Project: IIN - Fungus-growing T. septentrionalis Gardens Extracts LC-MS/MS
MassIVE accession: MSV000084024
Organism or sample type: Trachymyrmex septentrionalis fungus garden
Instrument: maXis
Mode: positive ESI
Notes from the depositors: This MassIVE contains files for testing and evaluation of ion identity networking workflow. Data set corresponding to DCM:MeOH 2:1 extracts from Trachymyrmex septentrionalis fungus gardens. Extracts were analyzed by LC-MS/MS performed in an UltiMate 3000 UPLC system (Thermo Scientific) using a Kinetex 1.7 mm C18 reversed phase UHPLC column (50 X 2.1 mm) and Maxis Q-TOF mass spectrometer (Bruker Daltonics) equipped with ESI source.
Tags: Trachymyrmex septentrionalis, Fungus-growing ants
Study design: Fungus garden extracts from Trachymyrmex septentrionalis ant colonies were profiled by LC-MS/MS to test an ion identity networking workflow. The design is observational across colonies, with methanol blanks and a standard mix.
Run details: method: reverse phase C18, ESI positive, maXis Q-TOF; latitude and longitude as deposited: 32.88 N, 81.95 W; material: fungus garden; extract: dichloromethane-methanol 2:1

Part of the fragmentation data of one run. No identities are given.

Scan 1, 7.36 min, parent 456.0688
m_z: [421.348,290.083,289.079,273.067,272.056,257.108,255.087,209.003,208.009,207.003,191.998,182.007,179.993,167.991,166.993,161.796,154.068,148.021,122.100,121.100,119.089,96.084]
height: [10,19,79,14,46,8,18,10,25,100,19,17,54,8,8,9,19,17,14,11,8,8]

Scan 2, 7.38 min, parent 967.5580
m_z: [967.560,965.557,965.495,870.302,785.455,611.464,537.276,509.245,506.343,411.381,336.262,335.261,329.241,325.161,321.170,243.208,229.151,221.138,211.133,187.142,129.048,110.068]
height: [100,2,1,2,1,3,1,2,2,2,2,7,1,2,2,1,2,1,2,2,1,2]

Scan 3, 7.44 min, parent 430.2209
m_z: [430.225,428.211,365.289,358.191,329.080,303.276,263.223,257.198,219.203,193.194,191.144,187.105,179.119,175.112,171.111,164.026,161.090,135.068,133.103,119.084,105.068,95.099]
height: [100,36,37,31,46,31,33,30,35,34,78,36,37,74,35,32,33,31,46,34,31,38]

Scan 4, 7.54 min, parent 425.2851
m_z: [425.284,422.290,404.289,383.310,382.368,382.308,301.236,300.231,223.108,223.047,205.099,173.135,173.092,163.027,159.114,153.033,147.077,105.069]
height: [25,1,2,20,1,100,2,17,1,1,2,3,2,1,3,1,1,5]

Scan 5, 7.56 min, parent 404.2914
m_z: [404.286,342.264,328.178,327.167,308.285,249.125,223.111,221.094,193.100,182.011,179.072,173.146,172.149,171.138,157.096,141.093,124.114,107.081,107.039,106.074,105.069,103.957]
height: [67,7,21,100,7,54,10,7,6,8,6,6,7,26,6,14,7,9,6,15,37,7]

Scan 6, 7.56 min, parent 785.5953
m_z: [782.454,640.470,425.286,424.311,423.297,422.301,420.117,406.300,405.297,404.290,404.237,403.322,402.334,402.244,382.316,335.242,184.072,155.158,149.130,141.143,133.107,117.070]
height: [5,5,4,4,31,100,4,10,27,82,7,6,17,11,5,5,22,5,7,5,5,9]

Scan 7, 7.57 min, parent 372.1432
m_z: [372.143,319.087,318.075,317.084,316.157,316.079,316.024,262.014,261.022,260.018,259.985,237.128,223.158,192.147,191.141,177.159,167.992,166.983,165.975,149.092,135.081,121.064]
height: [64,2,5,19,1,100,2,2,7,35,3,2,1,1,22,1,5,10,2,2,2,2]

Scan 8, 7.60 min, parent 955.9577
m_z: [953.548,952.619,951.555,659.282,640.313,639.305,638.305,637.302,607.336,583.226,582.248,581.500,581.236,504.277,500.307,493.325,452.203,350.227,322.130,319.141,301.260,195.164]
height: [4,4,3,7,7,10,37,100,4,3,9,3,30,4,3,3,3,3,7,3,3,3]

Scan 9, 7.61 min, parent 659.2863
m_z: [659.291,657.433,639.319,638.313,585.263,583.245,582.242,564.309,542.454,394.106,393.100,391.169,337.022,295.177,289.195,278.133,247.106,197.113,195.120,188.082,134.070,117.071]
height: [100,4,8,4,3,14,4,3,3,4,6,5,4,3,3,3,3,3,6,3,4,4]

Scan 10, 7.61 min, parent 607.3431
m_z: [607.343,571.050,551.322,548.365,436.228,435.192,414.254,413.214,411.347,397.126,393.342,380.188,379.176,352.266,223.137,217.147,197.130,195.145,185.083,173.129,163.112,149.098]
height: [100,1,2,1,1,3,1,2,1,1,2,1,7,1,1,1,1,1,1,1,1,1]

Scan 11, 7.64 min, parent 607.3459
m_z: [607.348,522.241,462.289,450.276,436.222,435.200,429.381,409.844,393.352,379.174,331.232,321.130,295.263,295.177,271.077,246.003,244.099,148.122,133.117,131.088,117.065,107.076]
height: [100,2,4,2,5,3,4,2,3,10,3,2,2,2,2,2,2,2,3,2,3,2]

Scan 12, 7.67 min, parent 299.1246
m_z: [258.173,223.113,215.061,204.134,201.970,194.073,188.997,186.999,183.122,177.098,172.172,168.068,164.101,159.119,152.990,145.063,130.937,114.963,114.943,97.062,96.950,95.087]
height: [14,17,8,7,10,15,9,51,9,7,10,11,7,8,8,7,100,18,15,19,14,8]

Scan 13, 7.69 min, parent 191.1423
m_z: [191.142,176.113,175.109,163.108,162.090,161.094,159.062,149.079,148.089,147.080,145.079,142.075,137.054,135.078,133.058,128.058,123.076,122.067,119.084,116.908,108.052,107.049]
height: [100,9,30,14,10,38,4,4,10,47,7,6,6,20,7,9,6,5,11,5,5,34]

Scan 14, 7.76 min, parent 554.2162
m_z: [554.213,498.148,432.354,373.216,357.069,356.102,356.076,355.068,299.065,285.004,266.996,241.146,240.148,239.142,225.092,225.043,224.068,223.059,207.036,161.096,159.082,105.070]
height: [20,8,3,3,5,4,6,13,5,4,5,3,17,100,5,5,5,15,6,9,6,8]

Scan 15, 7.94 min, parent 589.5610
m_z: [587.449,572.152,571.159,570.190,467.162,466.122,403.214,403.186,380.072,325.156,308.283,307.275,306.274,284.288,169.099,167.996,160.119,156.085,133.102,121.057,105.070,103.058]
height: [2,2,3,2,2,2,3,2,2,2,2,22,100,2,2,5,2,2,3,2,17,2]

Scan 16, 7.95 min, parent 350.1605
m_z: [350.164,336.221,334.218,334.188,269.186,264.062,263.152,261.227,208.209,180.047,169.987,168.994,167.992,151.153,136.942,135.129,135.011,132.048,123.121,110.103,109.097,95.087]
height: [3,3,2,1,2,2,2,1,1,2,8,11,100,1,1,1,5,1,1,2,1,2]

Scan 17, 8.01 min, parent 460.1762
m_z: [460.174,406.117,404.106,358.135,357.113,356.112,305.146,300.057,294.196,293.188,238.124,237.126,222.102,215.146,210.135,209.130,189.126,167.993,145.097,138.055,135.115,105.070]
height: [17,5,8,6,6,40,4,5,7,16,15,100,14,4,7,27,7,6,4,4,7,13]

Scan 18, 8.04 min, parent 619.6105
m_z: [558.024,540.013,477.997,476.014,475.980,455.993,413.988,353.973,334.296,331.949,312.316,311.315,310.314,269.939,184.167,156.138,142.124,128.106,114.090]
height: [4,7,4,2,1,2,1,1,1,2,4,19,100,1,1,2,4,3,1]

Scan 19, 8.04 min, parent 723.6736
m_z: [663.489,579.385,550.522,549.538,549.477,375.267,365.294,364.346,363.340,362.340,292.283,274.245,266.245,263.237,245.221,224.224,173.035,169.117,167.982,123.123,109.100,100.112]
height: [7,6,6,9,18,6,6,9,22,100,6,7,6,6,8,6,8,6,6,7,10,11]

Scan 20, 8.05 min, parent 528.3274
m_z: [425.324,363.066,362.059,296.103,249.069,246.094,225.125,214.068,210.139,209.129,199.144,195.080,193.050,180.085,165.979,153.017,147.077,118.066,117.067,105.074,105.063,97.097]
height: [9,16,21,8,8,8,15,9,13,100,9,10,10,9,10,8,8,9,19,39,45,10]

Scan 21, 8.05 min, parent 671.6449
m_z: [669.951,447.289,375.240,372.315,370.303,363.348,362.344,351.290,331.233,313.294,312.336,311.315,310.311,268.257,237.135,223.237,175.141,159.071,153.055,134.090,115.079,98.093]
height: [5,6,6,5,8,14,36,5,6,7,6,29,100,5,7,5,5,5,5,5,6,6]

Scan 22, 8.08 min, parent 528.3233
m_z: [363.049,362.098,362.068,355.204,307.290,257.110,251.180,251.128,227.174,218.057,211.107,209.134,208.032,185.081,167.082,163.067,155.045,154.041,106.071,105.068,104.907,103.049]
height: [16,15,13,15,10,11,10,16,11,10,14,24,13,46,14,10,10,11,27,100,10,12]

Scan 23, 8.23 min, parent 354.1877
m_z: [354.186,310.304,269.091,268.076,235.220,229.050,228.045,187.104,169.990,168.993,164.079,150.062,146.100,132.091,132.058,131.082,118.073,117.065,113.073,104.062,100.109,99.065]
height: [100,2,3,10,3,5,42,2,3,2,3,3,5,6,2,3,10,5,3,4,2,3]

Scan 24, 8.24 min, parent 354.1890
m_z: [354.189,352.162,283.104,270.088,269.089,268.076,230.042,229.053,228.048,199.043,170.987,169.993,167.999,165.169,150.068,150.004,132.091,131.077,119.078,118.076,117.066,104.059]
height: [100,10,4,4,6,8,5,7,31,5,3,12,6,4,5,3,8,3,3,11,3,6]

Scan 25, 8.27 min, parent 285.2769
m_z: [256.894,244.153,228.889,228.180,184.129,178.116,146.063,145.103,128.101,123.050]
height: [75,77,80,59,53,100,32,62,48,75]

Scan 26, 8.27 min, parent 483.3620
m_z: [483.367,401.139,400.435,385.351,382.155,297.202,278.100,243.118,219.131,211.156,205.183,191.188,181.094,173.105,169.990,169.003,168.000,165.098,161.130,151.115,146.127,144.074]
height: [100,3,2,2,3,3,3,3,2,2,2,3,3,3,2,3,6,2,2,3,5,3]

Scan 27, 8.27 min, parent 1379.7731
m_z: [1379.786,1375.914,1375.532,915.838,908.507,843.443,784.561,783.535,758.558,676.475,671.384,657.497,605.538,604.586,604.538,603.542,575.478,492.186,465.272,457.129,338.343,129.054]
height: [100,9,11,12,9,11,10,12,11,13,10,13,19,11,17,69,9,11,14,10,19,13]

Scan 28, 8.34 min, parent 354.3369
m_z: [352.358,311.258,228.049,212.200,200.953,199.967,184.168,175.146,171.109,170.043,166.988,165.977,156.139,151.119,142.124,137.138,115.053,111.082,110.102,109.105,107.085,95.066]
height: [100,45,38,42,71,64,32,29,33,41,45,62,40,29,58,34,40,29,35,67,36,37]

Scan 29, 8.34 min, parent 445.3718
m_z: [427.383,391.322,287.220,273.185,269.191,251.187,231.141,227.164,217.158,215.149,211.149,209.137,175.111,171.135,167.999,149.135,147.117,145.106,135.120,135.114,119.075,109.095]
height: [100,37,67,52,42,87,40,46,43,42,44,38,54,36,50,36,46,54,59,54,36,50]

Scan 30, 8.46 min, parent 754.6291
m_z: [556.503,414.275,413.270,394.302,393.300,391.320,390.361,389.360,388.359,386.345,366.364,365.360,364.356,282.278,275.235,274.251,257.228,247.240,184.073,167.035,150.031,149.023]
height: [2,3,3,3,11,2,3,6,21,3,3,33,100,6,4,7,2,3,4,10,2,35]

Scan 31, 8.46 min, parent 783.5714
m_z: [781.512,780.525,779.495,422.318,417.311,415.274,414.276,413.265,394.295,393.294,391.284,364.349,343.230,302.139,301.144,261.082,194.999,194.082,184.070,169.136,163.055,138.105]
height: [4,3,3,3,7,4,19,67,28,100,6,7,3,5,12,3,6,3,31,3,3,3]

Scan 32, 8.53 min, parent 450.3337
m_z: [450.335,434.294,371.336,370.260,369.260,369.218,368.257,357.331,352.234,342.210,312.192,282.283,229.004,218.152,191.140,173.114,167.989,163.153,147.114,121.102,101.110,101.069]
height: [100,1,1,2,7,1,30,1,1,1,1,1,1,2,3,1,3,1,1,1,1,1]

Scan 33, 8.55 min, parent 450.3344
m_z: [450.337,410.345,407.325,380.391,369.270,368.261,354.351,240.157,211.098,195.123,193.085,191.198,169.986,167.993,161.130,149.132,138.125,122.069,115.040,111.060,101.099,96.086]
height: [100,5,5,3,7,22,3,3,3,4,3,4,4,18,4,5,4,3,4,3,6,5]

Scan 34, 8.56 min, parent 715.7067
m_z: [577.515,575.487,563.473,552.208,372.202,366.365,365.360,364.352,353.359,352.356,351.318,327.340,282.276,272.281,270.279,247.241,199.960,149.130,139.145,132.079,117.074,97.098]
height: [14,8,5,5,4,7,31,100,26,71,4,4,8,4,23,7,7,8,4,4,5,4]

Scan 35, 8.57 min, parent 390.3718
m_z: [390.373,388.351,356.257,318.203,308.296,306.274,270.278,168.990,167.992,163.150,151.112,149.022,138.129,137.128,124.086,123.118,121.098,117.067,105.077,100.073,97.050,95.077]
height: [22,22,3,3,7,5,4,3,100,5,4,20,5,5,3,3,8,3,3,4,4,4]

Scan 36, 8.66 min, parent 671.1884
m_z: [507.207,506.202,505.206,504.204,448.137,399.279,357.115,356.114,354.097,337.218,331.100,330.099,314.066,309.225,295.214,281.156,274.032,225.090,191.142,189.130,176.117,175.111]
height: [2,14,32,100,5,2,2,7,1,1,2,7,3,1,2,1,2,1,12,1,2,12]

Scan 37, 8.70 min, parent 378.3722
m_z: [378.371,376.344,320.176,298.310,296.292,296.199,279.261,261.260,226.222,210.180,199.967,196.176,180.196,167.993,166.982,137.035,135.025,123.098,114.087,113.118,110.019,97.107]
height: [100,16,14,45,33,53,13,16,12,14,58,13,12,31,25,11,11,12,13,14,15,18]

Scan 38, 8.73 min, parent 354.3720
m_z: [354.372,352.357,352.269,327.233,321.309,312.324,285.299,284.291,272.289,271.278,270.275,228.226,176.141,165.979,158.151,144.140,130.123,125.098,123.115,116.105,102.096,100.098]
height: [100,2,2,1,1,1,8,42,2,3,15,2,1,2,3,1,3,1,2,2,1,1]

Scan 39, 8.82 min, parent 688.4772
m_z: [688.477,686.457,629.464,628.450,576.349,517.331,516.328,464.235,400.257,366.374,320.214,319.226,318.231,309.153,308.144,290.132,280.156,244.127,234.150,216.138,194.197,141.068]
height: [100,17,6,11,9,5,11,6,5,6,6,7,7,4,19,5,5,5,7,7,4,5]

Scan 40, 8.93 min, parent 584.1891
m_z: [569.342,568.320,419.194,418.204,417.201,338.144,337.104,336.114,335.124,282.188,247.115,246.121,245.109,222.215,205.118,185.099,173.137,167.993,165.024,164.034,163.085,163.032]
height: [5,23,10,25,82,5,4,8,37,22,6,5,33,10,4,20,4,14,4,9,5,100]

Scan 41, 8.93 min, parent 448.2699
m_z: [448.270,446.270,445.353,320.295,291.319,291.278,281.280,230.212,197.122,189.163,179.994,169.991,168.992,167.993,167.934,147.111,137.131,128.147,126.098,122.070,109.101,105.068]
height: [14,3,10,4,4,3,3,4,3,4,10,4,11,100,4,4,4,3,4,3,4,3]

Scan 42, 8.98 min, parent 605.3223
m_z: [603.512,602.439,571.497,404.216,313.278,297.106,226.229,213.016,212.941,194.933,181.043,172.968,171.973,170.969,162.140,149.131,140.068,130.939,129.923,128.924,100.131,97.106]
height: [7,5,4,4,4,4,5,22,4,5,48,7,13,100,3,6,8,7,4,12,3,3]

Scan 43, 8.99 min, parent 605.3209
m_z: [603.566,603.324,570.461,417.291,397.162,397.130,396.140,379.255,346.039,340.087,279.145,255.210,213.016,196.065,194.928,193.119,181.043,172.988,172.965,171.972,170.969,128.923]
height: [10,7,9,7,12,13,36,8,7,15,9,7,19,9,16,12,85,11,13,9,100,12]

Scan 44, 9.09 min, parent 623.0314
m_z: [623.036,558.056,558.008,541.005,540.010,477.990,475.993,458.171,455.984,434.967,415.979,413.976,394.989,393.968,364.352,351.953,333.939,332.952,331.963,269.934,268.987,207.980]
height: [100,5,19,7,74,21,17,5,14,5,12,8,4,10,6,6,6,5,9,4,5,6]

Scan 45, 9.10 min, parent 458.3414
m_z: [458.344,456.325,400.286,375.358,319.207,318.200,315.288,314.290,303.181,222.117,221.115,220.111,217.193,189.089,169.986,169.069,164.069,151.035,142.060,128.064,121.099,109.104]
height: [12,1,4,2,2,3,3,3,3,1,13,100,2,2,2,2,2,2,4,2,1,2]

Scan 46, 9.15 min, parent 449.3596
m_z: [449.361,447.364,337.225,323.211,315.303,272.201,253.128,240.117,226.041,215.182,212.140,207.039,205.195,184.072,173.126,163.143,163.114,162.035,147.111,121.105,114.093,105.072]
height: [100,26,10,7,9,8,7,9,7,9,9,7,7,8,9,18,8,7,9,9,9,9]

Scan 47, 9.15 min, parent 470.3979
m_z: [372.286,365.354,364.356,282.275,282.228,227.109,225.178,214.122,203.144,188.119,182.159,177.160,153.129,149.128,147.077,137.094,133.063,125.127,112.116,112.101,109.099,107.048]
height: [12,13,100,11,10,11,14,12,21,11,11,10,12,11,13,12,12,12,11,11,21,41]

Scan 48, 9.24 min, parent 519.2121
m_z: [519.209,440.134,439.141,438.137,437.135,419.118,409.132,404.153,370.078,369.073,353.237,338.209,327.061,311.186,272.158,271.155,270.152,243.116,242.115,228.141,228.099,214.083]
height: [4,3,9,33,100,2,2,3,2,8,5,4,3,3,10,42,5,3,15,4,3,3]

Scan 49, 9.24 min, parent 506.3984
m_z: [506.394,503.317,476.267,425.335,425.309,424.309,379.197,369.374,368.257,259.159,251.042,247.210,207.061,189.159,183.099,181.125,177.146,167.994,165.162,122.104,109.099,100.112]
height: [100,4,4,4,4,9,3,3,5,3,13,4,4,4,4,4,5,21,4,5,6,4]

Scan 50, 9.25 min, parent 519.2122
m_z: [519.207,440.125,439.135,438.135,437.133,419.126,404.160,391.125,369.074,353.233,310.176,273.160,272.159,271.156,270.144,256.127,243.119,242.114,228.104,215.098,167.989,166.986]
height: [6,3,10,29,100,2,3,2,4,6,2,2,6,32,4,2,7,19,2,2,2,2]

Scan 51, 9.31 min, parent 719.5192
m_z: [719.512,595.389,594.558,594.378,593.374,581.349,580.357,579.357,577.519,563.500,549.483,469.233,467.231,458.262,454.219,453.215,410.375,328.075,327.075,308.139,251.043,112.076]
height: [100,12,7,21,49,12,8,38,7,7,33,8,26,7,19,68,7,10,51,10,12,10]

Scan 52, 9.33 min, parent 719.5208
m_z: [719.513,594.393,593.378,581.374,580.359,579.363,563.521,550.477,549.487,467.228,454.221,453.217,409.337,328.071,327.076,319.205,313.264,312.226,308.142,251.048,127.148,97.080]
height: [100,34,59,12,25,69,11,15,43,41,30,45,11,16,71,12,10,9,11,10,10,11]

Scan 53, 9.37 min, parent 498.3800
m_z: [417.311,356.194,314.132,289.223,283.124,251.174,242.102,241.236,241.102,209.124,208.118,207.115,206.102,195.115,163.056,138.043,137.040,129.070,128.066,127.056,107.083,105.033]
height: [8,8,7,12,7,8,8,7,29,10,18,100,10,13,27,14,57,66,10,8,8,11]

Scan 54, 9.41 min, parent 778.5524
m_z: [778.544,775.551,741.512,721.522,720.523,719.521,625.509,603.551,594.380,593.377,580.364,579.371,533.350,468.237,467.242,454.214,453.227,339.304,327.083,308.153,247.236,184.071]
height: [14,6,14,11,62,100,8,6,15,44,8,17,6,6,18,11,21,8,13,26,6,6]

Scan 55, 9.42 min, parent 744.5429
m_z: [744.536,742.505,741.495,685.528,684.515,632.418,604.527,603.536,576.513,575.500,572.375,325.271,309.150,308.154,279.264,265.245,234.148,208.204,195.002,149.136,121.100,95.083]
height: [100,51,32,12,20,6,22,31,14,51,8,8,8,14,7,10,6,9,21,6,9,7]

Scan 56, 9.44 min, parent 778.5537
m_z: [775.584,741.485,723.515,721.529,720.527,719.518,595.378,594.367,593.374,589.523,579.380,467.240,453.220,371.232,339.280,338.189,328.078,308.154,290.149,280.147,195.005,184.074]
height: [7,8,7,17,61,100,8,19,44,8,17,9,27,7,6,10,8,15,12,6,6,7]

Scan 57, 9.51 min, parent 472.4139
m_z: [472.415,367.372,366.368,288.190,287.275,286.292,285.298,284.294,279.281,261.261,245.207,243.126,239.113,217.151,205.104,175.156,167.995,152.169,113.113,112.112,109.094,107.049]
height: [10,18,97,4,5,10,26,100,5,4,4,3,4,4,4,4,7,4,4,14,6,18]

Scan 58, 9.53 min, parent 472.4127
m_z: [470.468,367.365,366.371,363.776,308.235,285.287,284.295,283.274,264.279,239.215,237.166,233.215,206.152,203.179,191.142,179.094,168.147,167.991,119.081,111.043,108.044,107.047]
height: [7,14,95,6,8,12,100,5,8,7,5,7,5,8,6,6,8,6,8,6,6,30]

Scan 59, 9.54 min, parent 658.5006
m_z: [658.497,656.472,631.491,601.474,547.379,546.376,546.298,544.349,435.250,434.347,434.248,430.277,416.234,362.339,304.113,253.189,249.090,177.161,167.156,156.137,143.082,110.108]
height: [100,7,4,4,10,31,3,5,3,3,13,3,8,3,3,3,3,13,3,3,3,4]

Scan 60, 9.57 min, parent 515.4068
m_z: [515.409,513.451,485.404,485.378,484.383,483.542,483.382,391.344,377.187,320.353,262.258,241.132,241.103,239.082,228.249,219.140,210.225,208.121,198.102,150.118,130.057,123.025]
height: [100,2,2,2,27,2,82,1,1,1,1,2,2,2,1,1,2,2,2,2,2,2]

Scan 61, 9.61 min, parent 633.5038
m_z: [633.497,631.490,631.435,551.365,453.349,379.279,313.273,264.121,263.239,262.103,255.209,238.115,216.098,211.029,207.110,198.089,179.981,173.111,167.994,164.140,151.105,99.080]
height: [100,90,24,12,14,15,28,22,12,31,12,13,13,12,18,13,14,20,14,12,14,18]

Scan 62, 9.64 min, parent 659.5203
m_z: [659.519,657.512,367.333,364.357,341.310,339.285,339.213,317.211,313.271,305.188,259.230,259.198,248.952,247.073,228.099,226.047,209.111,191.141,191.012,189.170,185.136,105.070]
height: [100,27,14,12,11,11,12,14,12,11,13,13,11,12,12,15,11,17,13,11,12,13]

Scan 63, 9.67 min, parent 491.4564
m_z: [489.381,473.452,472.438,391.370,390.386,368.372,367.374,366.368,366.283,318.793,285.294,284.292,266.276,257.224,201.169,171.003,166.120,160.116,159.002,125.134,102.091,99.004]
height: [3,3,5,6,3,4,26,81,6,4,15,100,3,2,3,2,4,3,3,3,4,3]
